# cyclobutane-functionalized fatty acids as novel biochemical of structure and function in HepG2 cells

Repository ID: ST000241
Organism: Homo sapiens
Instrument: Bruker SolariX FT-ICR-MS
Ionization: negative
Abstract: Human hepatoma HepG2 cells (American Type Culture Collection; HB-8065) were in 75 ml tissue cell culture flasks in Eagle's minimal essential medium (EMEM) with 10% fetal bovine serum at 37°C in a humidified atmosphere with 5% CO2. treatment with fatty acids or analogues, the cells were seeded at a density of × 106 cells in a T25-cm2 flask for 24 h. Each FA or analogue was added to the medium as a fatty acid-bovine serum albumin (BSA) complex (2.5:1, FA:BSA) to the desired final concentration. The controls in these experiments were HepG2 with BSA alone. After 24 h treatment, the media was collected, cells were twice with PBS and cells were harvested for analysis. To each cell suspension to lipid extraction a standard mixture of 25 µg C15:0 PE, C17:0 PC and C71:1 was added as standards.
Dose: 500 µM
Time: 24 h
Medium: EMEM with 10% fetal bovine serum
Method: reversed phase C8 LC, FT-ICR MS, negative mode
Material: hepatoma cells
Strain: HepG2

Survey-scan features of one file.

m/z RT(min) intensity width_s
367.212 15.91 9.7e4 15
411.237 16.00 1.3e5 8
455.262 16.01 1.1e5 8
499.287 16.01 6.6e4 7
649.918 16.03 6.9e4 8
404.260 16.10 1.3e5 7
445.311 16.12 1.3e5 31
855.570 16.12 9.7e4 6
649.966 16.12 5.9e4 6
446.314 16.16 5.7e4 8
916.601 16.18 1.3e5 19
219.174 16.19 1.5e5 4
790.542 16.19 8.5e4 7
295.226 16.21 9.6e4 8
325.181 16.22 1.7e5 11
918.616 16.24 1.8e5 30
833.588 16.24 1.2e5 11
220.178 16.28 1.3e5 5
671.067 16.30 1.2e5 17
749.563 16.31 1.5e5 19
750.510 16.33 1.6e5 34
919.620 16.34 1.2e5 12
791.508 16.36 1.1e5 16
610.361 16.61 9.2e4 9
855.570 16.70 9.9e4 9
804.556 16.73 8.4e4 13
827.081 16.76 1.4e5 56
435.283 16.85 1.3e5 16
512.291 16.92 1.5e5 24
671.067 16.94 1.2e5 41
919.619 17.03 1.2e5 16
610.361 17.12 1.4e5 27
339.197 17.12 1.3e5 9
827.082 17.18 1.2e5 17
750.511 17.22 1.3e5 28
651.543 17.28 1.0e5 5
538.306 17.40 1.4e5 38
749.564 17.42 1.1e5 11
452.264 17.49 1.3e5 10
827.082 17.54 1.3e5 33
